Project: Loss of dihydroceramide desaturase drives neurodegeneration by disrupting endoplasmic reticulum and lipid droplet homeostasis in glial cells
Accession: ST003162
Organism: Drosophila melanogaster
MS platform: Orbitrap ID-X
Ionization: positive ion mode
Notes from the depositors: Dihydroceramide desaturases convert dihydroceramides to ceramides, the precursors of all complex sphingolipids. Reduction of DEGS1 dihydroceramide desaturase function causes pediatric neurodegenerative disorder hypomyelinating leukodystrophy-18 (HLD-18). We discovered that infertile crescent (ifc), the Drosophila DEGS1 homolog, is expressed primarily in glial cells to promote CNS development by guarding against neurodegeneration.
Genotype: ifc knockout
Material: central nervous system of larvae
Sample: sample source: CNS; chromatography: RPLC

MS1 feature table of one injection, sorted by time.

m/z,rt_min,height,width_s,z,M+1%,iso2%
318.227,1.32,9.9e4,3,-,-,-
355.947,1.32,9.6e4,3,-,-,-
752.504,1.32,9.6e4,2,-,-,-
358.834,1.32,9.3e4,2,-,-,-
273.962,1.32,9.0e4,2,-,-,-
382.813,1.32,8.0e4,2,-,-,-
520.739,1.33,3.0e5,2,-,-,-
466.749,1.33,2.9e5,3,-,-,-
510.710,1.33,2.9e5,2,-,-,-
384.764,1.33,2.5e5,2,-,-,-
380.770,1.33,2.4e5,2,-,-,-
566.671,1.33,2.4e5,2,-,-,-
448.757,1.33,2.4e5,3,-,-,-
464.752,1.33,2.3e5,3,-,-,-
568.668,1.33,2.3e5,2,-,-,-
644.688,1.33,2.3e5,3,-,-,-
271.965,1.33,2.3e5,3,-,-,-
322.811,1.33,2.2e5,3,-,-,-
452.751,1.33,2.2e5,3,-,-,-
362.785,1.33,2.0e5,3,-,-,-
636.656,1.33,1.9e5,2,-,-,-
506.716,1.33,1.9e5,2,3,61,-
634.659,1.33,1.9e5,2,-,-,-
546.689,1.33,1.8e5,2,-,-,-
524.707,1.33,1.8e5,3,-,-,-
702.646,1.33,1.8e5,2,-,-,-
549.010,1.33,1.7e5,3,-,-,-
574.703,1.33,1.7e5,2,-,-,-
704.643,1.33,1.6e5,2,-,-,-
220.019,1.33,1.6e5,4,-,-,-
582.666,1.33,1.6e5,3,-,-,-
480.699,1.33,1.5e5,2,-,-,-
326.805,1.33,1.5e5,2,-,-,-
626.627,1.33,1.4e5,2,-,-,-
694.614,1.33,1.3e5,2,-,-,-
206.055,1.33,1.3e5,5,-,-,-
512.707,1.33,1.3e5,2,-,-,-
548.687,1.33,1.2e5,2,-,-,-
418.747,1.33,1.2e5,2,-,-,-
560.637,1.33,1.2e5,2,-,-,-
570.666,1.33,1.2e5,2,-,-,-
476.705,1.33,1.1e5,2,-,-,-
652.651,1.33,1.1e5,2,-,-,-
522.736,1.33,1.0e5,2,-,-,-
299.960,1.33,1.0e5,3,-,-,-
544.693,1.33,1.0e5,3,-,-,-
328.853,1.33,9.9e4,5,-,-,-
268.847,1.33,8.2e4,3,-,-,-
530.767,1.33,2.9e5,3,-,-,-
588.726,1.33,2.7e5,3,-,-,-
584.732,1.33,2.6e5,3,-,-,-
406.793,1.33,2.6e5,3,-,-,-
712.675,1.33,2.4e5,2,-,-,-
578.697,1.33,2.4e5,2,-,-,-
652.719,1.33,2.4e5,2,-,-,-
474.781,1.33,2.3e5,3,-,-,-
656.714,1.33,2.3e5,2,-,-,-
488.731,1.33,2.2e5,3,-,-,-
360.788,1.33,2.1e5,3,-,-,-
408.790,1.33,2.0e5,3,-,-,-
646.685,1.33,1.8e5,3,-,-,-
367.110,1.33,1.7e5,5,-,-,-
782.660,1.33,1.7e5,2,-,-,-
428.775,1.33,1.6e5,3,-,-,-
276.878,1.33,1.6e5,3,-,-,-
430.772,1.33,1.6e5,3,-,-,-
468.746,1.33,1.6e5,3,-,-,-
486.734,1.33,1.5e5,2,-,-,-
770.634,1.33,1.5e5,2,-,-,-
848.650,1.33,1.4e5,2,-,-,-
544.765,1.33,1.4e5,2,-,-,-
660.682,1.33,1.3e5,2,-,-,-
672.636,1.33,1.3e5,2,-,-,-
642.691,1.33,1.3e5,2,-,-,-
650.654,1.33,1.2e5,2,-,-,-
580.694,1.33,1.1e5,2,-,-,-
670.711,1.33,1.1e5,2,-,-,-
526.705,1.33,1.1e5,2,-,-,-
532.739,1.33,1.1e5,3,-,-,-
772.631,1.33,1.0e5,2,-,-,-
551.007,1.33,1.0e5,3,-,-,-
306.823,1.33,1.0e5,3,-,-,-
684.985,1.33,1.0e5,2,-,-,-
348.835,1.33,9.7e4,3,-,-,-
460.254,1.33,9.4e4,5,-,-,-
207.972,1.33,7.8e4,3,-,-,-
556.718,1.34,3.0e5,3,-,-,-
564.750,1.34,3.0e5,3,-,-,-
290.876,1.34,3.0e5,4,-,-,-
722.704,1.34,2.9e5,3,-,-,-
566.747,1.34,2.8e5,3,-,-,-
433.093,1.34,2.8e5,4,-,-,-
496.763,1.34,2.5e5,3,-,-,-
790.691,1.34,2.4e5,2,-,-,-
598.755,1.34,2.4e5,3,-,-,-
476.778,1.34,2.4e5,3,-,-,-
274.881,1.34,2.3e5,3,-,-,-
554.721,1.34,2.2e5,3,-,-,-
472.809,1.34,2.2e5,3,-,-,-
679.512,1.34,2.1e5,3,1,42,-
798.723,1.34,2.1e5,2,-,-,-
724.701,1.34,2.1e5,2,-,-,-
440.801,1.34,1.9e5,3,-,-,-
370.817,1.34,1.9e5,3,-,-,-
559.039,1.34,1.9e5,3,-,-,-
720.707,1.34,1.7e5,2,-,-,-
780.663,1.34,1.7e5,2,-,-,-
734.730,1.34,1.7e5,2,-,-,-
632.738,1.34,1.6e5,3,-,-,-
486.807,1.34,1.6e5,3,-,-,-
714.672,1.34,1.6e5,2,-,-,-
792.689,1.34,1.6e5,2,-,-,-
676.771,1.34,1.6e5,3,-,-,-
414.850,1.34,1.6e5,3,-,-,-
926.666,1.34,1.5e5,2,-,-,-
858.679,1.34,1.5e5,2,-,-,-
558.715,1.34,1.5e5,2,-,-,-
534.736,1.34,1.5e5,3,-,-,-
280.092,1.34,1.4e5,3,-,-,-
682.664,1.34,1.3e5,2,-,-,-
627.026,1.34,1.3e5,3,-,-,-
701.393,1.34,1.3e5,3,-,-,-
624.706,1.34,1.3e5,2,-,-,-
802.718,1.34,1.3e5,2,-,-,-
432.817,1.34,1.3e5,4,-,-,-
788.694,1.34,1.3e5,2,-,-,-
866.710,1.34,1.3e5,3,-,-,-
744.759,1.34,1.3e5,2,-,-,-
286.881,1.34,1.2e5,6,-,-,-
856.682,1.34,1.2e5,2,-,-,-
870.705,1.34,1.2e5,2,-,-,-
692.693,1.34,1.2e5,2,-,-,-
616.998,1.34,1.1e5,2,-,-,-
695.014,1.34,1.0e5,2,-,-,-
758.684,1.34,1.0e5,2,-,-,-
539.267,1.34,9.9e4,3,-,-,-
924.669,1.34,8.9e4,2,-,-,-
994.654,1.34,8.9e4,2,-,-,-
763.001,1.34,8.8e4,2,-,-,-
916.638,1.34,8.6e4,2,-,-,-
358.864,1.34,8.3e4,3,-,-,-
226.045,1.34,7.1e4,3,-,-,-
550.731,1.34,6.5e4,2,-,-,-
426.851,1.35,3.0e5,4,-,-,-
416.822,1.35,2.8e5,3,-,-,-
314.855,1.35,2.5e5,3,-,-,-
730.736,1.35,2.5e5,3,-,-,-
808.752,1.35,2.4e5,2,-,-,-
484.810,1.35,2.4e5,3,-,-,-
576.776,1.35,2.4e5,3,-,-,-
498.760,1.35,2.3e5,3,-,-,-
666.742,1.35,2.2e5,3,-,-,-
800.720,1.35,2.1e5,3,-,-,-
657.367,1.35,2.1e5,4,-,-,-
608.784,1.35,2.0e5,3,-,-,-
868.708,1.35,1.9e5,2,-,-,-
540.796,1.35,1.9e5,3,-,-,-
552.797,1.35,1.8e5,3,-,-,-
418.819,1.35,1.8e5,3,-,-,-
876.739,1.35,1.7e5,2,-,-,-
878.737,1.35,1.7e5,2,-,-,-
542.768,1.35,1.6e5,3,-,-,-
634.735,1.35,1.5e5,3,-,-,-
523.062,1.35,1.4e5,3,-,-,-
482.836,1.35,1.3e5,6,-,-,-
569.068,1.35,1.2e5,3,-,-,-
518.817,1.35,1.2e5,3,-,-,-
946.724,1.35,1.2e5,2,-,-,-
710.754,1.35,1.2e5,3,-,-,-
770.709,1.35,1.2e5,2,-,-,-
700.725,1.35,1.1e5,3,-,-,-
428.848,1.35,1.1e5,3,-,-,-
702.722,1.35,1.1e5,3,-,-,-
550.825,1.35,1.1e5,2,-,-,-
637.055,1.35,1.1e5,3,-,-,-
838.697,1.35,8.6e4,2,-,-,-
490.776,1.35,8.5e4,3,-,-,-
860.676,1.35,8.0e4,2,-,-,-
812.747,1.35,7.6e4,2,-,-,-
205.068,1.35,7.5e4,3,-,-,-
346.863,1.35,7.0e4,3,-,-,-
928.663,1.35,6.9e4,2,-,-,-
458.862,1.35,3.1e5,4,-,-,-
294.939,1.35,3.0e5,3,-,-,-
380.845,1.35,2.9e5,4,-,-,-
752.791,1.35,2.8e5,3,-,-,-
818.781,1.35,2.7e5,3,-,-,-
494.838,1.35,2.5e5,3,-,-,-
810.749,1.35,2.4e5,3,-,-,-
828.810,1.35,2.3e5,3,-,-,-
508.789,1.35,2.2e5,3,-,-,-
886.768,1.35,1.9e5,2,-,-,-
694.832,1.35,1.9e5,3,-,-,-
642.766,1.35,1.7e5,3,-,-,-
820.778,1.35,1.7e5,2,-,-,-
284.910,1.35,1.7e5,3,-,-,-
896.797,1.35,1.6e5,2,-,-,-
778.741,1.35,1.6e5,2,-,-,-
451.215,1.35,1.4e5,4,-,-,-
450.830,1.35,1.4e5,3,-,-,-
954.755,1.35,1.4e5,2,-,-,-
720.783,1.35,1.3e5,3,-,-,-
586.805,1.35,1.3e5,2,-,-,-
355.058,1.35,1.3e5,3,-,-,-
944.726,1.35,1.2e5,2,-,-,-
374.858,1.35,1.2e5,5,-,-,-
372.814,1.35,1.2e5,3,-,-,-
368.892,1.35,1.2e5,2,-,-,-
888.765,1.35,1.1e5,2,-,-,-
385.145,1.35,1.1e5,2,-,-,-
644.763,1.35,1.1e5,3,-,-,-
554.794,1.35,1.1e5,2,-,-,-
760.681,1.35,1.1e5,2,-,-,-
768.713,1.35,1.0e5,3,-,-,-
828.668,1.35,1.0e5,2,-,-,-
269.994,1.35,1.0e5,2,-,-,-
936.695,1.35,1.0e5,2,-,-,-
500.804,1.35,9.9e4,3,-,-,-
788.770,1.35,9.7e4,3,-,-,-
309.989,1.35,9.1e4,2,-,-,-
618.813,1.35,9.0e4,2,-,-,-
934.698,1.35,8.9e4,2,-,-,-
830.807,1.35,8.9e4,2,-,-,-
780.738,1.35,8.5e4,2,-,-,-
496.835,1.35,8.5e4,3,-,-,-
730.811,1.35,8.0e4,2,-,-,-
272.949,1.35,7.7e4,2,-,-,-
1014.711,1.35,7.7e4,2,-,-,-
836.700,1.35,7.3e4,3,-,-,-
281.994,1.35,6.6e4,3,-,-,-
390.874,1.36,2.9e5,3,-,-,-
526.849,1.36,2.8e5,3,-,-,-
594.837,1.36,2.2e5,3,-,-,-
436.880,1.36,1.9e5,4,-,-,-
770.851,1.36,1.9e5,3,-,-,-
652.795,1.36,1.9e5,3,-,-,-
407.189,1.36,1.7e5,4,-,-,-
762.819,1.36,1.4e5,2,-,-,-
504.867,1.36,1.4e5,3,-,-,-
838.838,1.36,1.3e5,2,-,-,-
662.824,1.36,1.2e5,2,-,-,-
562.826,1.36,1.1e5,2,-,-,-
296.009,1.36,1.1e5,2,-,-,-
382.843,1.36,1.0e5,2,-,-,-
964.784,1.36,9.8e4,2,-,-,-
495.241,1.36,9.6e4,3,-,-,-
696.438,1.36,9.1e4,3,-,-,-
214.990,1.36,8.4e4,2,-,-,-
654.792,1.36,6.7e4,2,-,-,-
510.833,1.36,6.2e4,3,-,-,-
363.163,1.37,2.2e5,3,-,-,-
249.061,1.37,9.0e4,3,-,-,-
336.015,1.37,8.4e4,3,-,-,-
446.260,1.37,7.5e4,3,-,-,-
319.136,1.37,2.9e5,4,-,-,-
608.385,1.37,2.6e5,6,1,34,-
232.897,1.37,1.4e5,5,-,-,-
652.411,1.37,1.4e5,5,-,-,-
210.050,1.37,1.3e5,3,-,-,-
572.834,1.37,7.8e4,3,-,-,-
494.817,1.37,6.9e4,3,-,-,-
358.207,1.37,6.7e4,3,-,-,-
640.821,1.37,6.3e4,3,-,-,-
630.792,1.37,5.2e4,3,-,-,-
562.805,1.37,4.6e4,3,-,-,-
698.779,1.37,4.5e4,2,-,-,-
496.815,1.37,4.1e4,2,-,-,-
225.207,1.38,1.6e5,23,-,-,-
446.888,1.38,1.5e5,3,-,-,-
436.859,1.38,1.2e5,3,-,-,-
231.084,1.38,1.0e5,4,-,-,-
504.846,1.38,9.3e4,3,-,-,-
514.875,1.38,7.8e4,3,-,-,-
402.233,1.38,7.6e4,3,-,-,-
582.863,1.38,7.0e4,3,-,-,-
234.894,1.38,6.3e4,4,-,-,-
338.861,1.38,6.1e4,4,-,-,-
650.850,1.38,6.1e4,2,-,-,-
274.201,1.38,6.0e4,3,-,-,-
368.871,1.38,6.0e4,4,-,-,-
564.802,1.38,5.2e4,2,-,-,-
629.401,1.38,4.9e4,3,-,-,-
632.790,1.38,4.1e4,2,-,-,-
242.925,1.39,2.9e5,3,-,-,-
248.222,1.39,2.3e5,6,-,-,-
301.126,1.39,2.2e5,3,1,14,-
257.100,1.39,1.5e5,4,-,-,-
338.194,1.39,1.4e5,4,-,-,-
629.315,1.39,1.1e5,6,-,-,-
378.900,1.39,9.6e4,3,-,-,-
415.254,1.39,7.9e4,5,-,-,-
673.341,1.39,7.2e4,3,1,34,-
379.194,1.39,6.4e4,3,-,-,-
216.123,1.39,5.8e4,3,-,-,-
497.236,1.39,2.6e5,6,1,23,-
541.262,1.39,2.4e5,6,1,27,-
350.196,1.39,2.1e5,5,1,23,-
585.288,1.39,1.8e5,6,1,32,-
335.168,1.39,1.1e5,4,-,-,-
360.219,1.39,6.0e4,3,-,-,-
586.378,1.39,5.9e4,5,-,-,-
310.905,1.39,5.7e4,5,-,-,-
450.019,1.39,5.3e4,5,-,-,-
328.832,1.39,5.0e4,4,-,-,-
246.187,1.39,4.0e4,3,-,-,-
453.210,1.40,2.9e5,6,1,16,-
291.141,1.40,1.5e5,3,1,15,-
327.201,1.40,1.5e5,5,-,-,-
270.978,1.40,1.3e5,3,-,-,-
371.228,1.40,1.2e5,5,-,-,-
247.115,1.40,1.2e5,3,-,-,-
317.138,1.40,6.0e4,2,-,-,-
244.191,1.40,5.9e4,3,-,-,-
392.282,1.40,5.1e4,2,-,-,-
474.940,1.40,4.3e4,2,-,-,-
270.873,1.40,4.2e4,3,-,-,-
238.863,1.40,3.9e4,3,-,-,-
464.911,1.40,3.9e4,2,-,-,-
286.131,1.40,1.8e5,3,-,-,-
256.175,1.40,1.2e5,4,-,-,-
303.159,1.40,7.4e4,3,-,-,-
437.216,1.40,4.9e4,2,-,-,-
260.115,1.41,2.4e5,3,1,12,32
321.112,1.41,2.1e5,3,1,21,-
304.141,1.41,1.1e5,3,-,-,-
243.101,1.41,1.0e5,3,-,-,-
320.115,1.41,5.2e4,3,-,-,-
393.190,1.41,4.3e4,3,-,-,-
328.214,1.41,4.0e4,2,-,-,-
276.089,1.41,3.9e4,2,-,-,-
202.886,1.41,3.8e4,3,-,-,-
303.101,1.42,5.8e4,5,-,-,-
347.127,1.42,5.5e4,3,-,-,-
351.142,1.42,4.8e4,7,-,-,-
229.105,1.42,5.7e4,5,-,-,-
202.925,1.43,5.0e4,5,-,-,-
303.141,1.44,9.0e4,11,-,-,-
441.189,1.44,4.5e4,5,-,-,-
428.037,1.44,8.6e4,46,-,-,-
216.015,1.44,5.1e4,5,-,-,-
768.537,1.46,2.3e5,4,1,46,13
255.085,1.46,1.2e5,17,-,-,-
236.909,1.46,6.6e4,15,-,-,-
280.873,1.46,5.2e4,10,-,-,-
289.126,1.46,4.3e4,9,-,-,-
266.997,1.47,5.2e4,7,-,-,-
258.891,1.47,5.2e4,15,-,-,-
275.089,1.47,4.5e4,7,-,-,-
231.120,1.49,1.4e5,8,1,11,-
213.110,1.49,4.0e4,5,-,-,-
303.120,1.49,1.6e5,7,1,12,11
533.359,1.49,1.5e5,5,1,32,-
467.348,1.49,7.5e4,5,1,31,-
209.138,1.49,7.3e4,7,-,-,-
245.015,1.49,4.9e4,7,-,-,-
275.147,1.50,2.5e5,7,1,13,-
513.390,1.50,2.1e5,4,1,33,14
245.136,1.50,1.8e5,7,-,-,-
235.098,1.50,1.7e5,7,-,-,-
356.270,1.50,1.1e5,8,-,-,-
566.344,1.50,8.7e4,6,2,62,-
319.115,1.50,8.6e4,7,-,-,-
369.767,1.50,8.4e4,5,2,36,-
463.801,1.50,7.3e4,7,2,63,-
346.295,1.50,6.4e4,7,-,-,-
244.227,1.50,5.5e4,8,-,-,-
628.346,1.50,4.9e4,7,-,-,-
644.420,1.50,4.9e4,5,-,-,-
377.899,1.50,4.1e4,4,3,44,-
291.120,1.51,2.0e5,6,1,14,-
259.115,1.51,1.0e5,10,1,13,-
499.401,1.51,1.0e5,7,1,35,-
335.147,1.51,7.9e4,7,-,-,-
247.094,1.51,7.8e4,6,-,-,-
333.188,1.51,7.3e4,7,-,-,-
314.233,1.51,6.0e4,7,-,-,-
278.687,1.51,3.9e4,6,-,-,-
328.233,1.51,1.8e5,8,-,-,-
567.293,1.51,1.3e5,7,1,31,-
282.191,1.51,8.0e4,8,-,-,-
523.267,1.51,7.1e4,6,-,-,-
314.217,1.51,5.5e4,7,-,-,-
460.312,1.51,3.9e4,7,-,-,-
253.165,1.52,1.7e5,7,1,11,-
504.348,1.52,1.4e5,7,2,72,-
611.319,1.52,1.4e5,7,1,32,-
388.242,1.52,7.5e4,6,-,-,-
672.372,1.52,6.8e4,7,1,32,-
270.191,1.52,6.8e4,7,-,-,-
498.809,1.52,5.7e4,10,-,-,-
400.832,1.52,5.2e4,10,-,-,-
243.120,1.53,3.1e5,6,-,-,-
351.243,1.53,2.9e5,7,3,51,-
358.259,1.53,1.9e5,6,-,-,-
1051.715,1.53,1.8e5,7,1,64,-
349.162,1.53,1.3e5,5,-,-,-
643.416,1.53,1.0e5,5,-,-,-
743.432,1.53,6.0e4,6,1,44,-
319.173,1.53,5.8e4,9,-,-,-
333.131,1.53,5.2e4,6,-,-,-
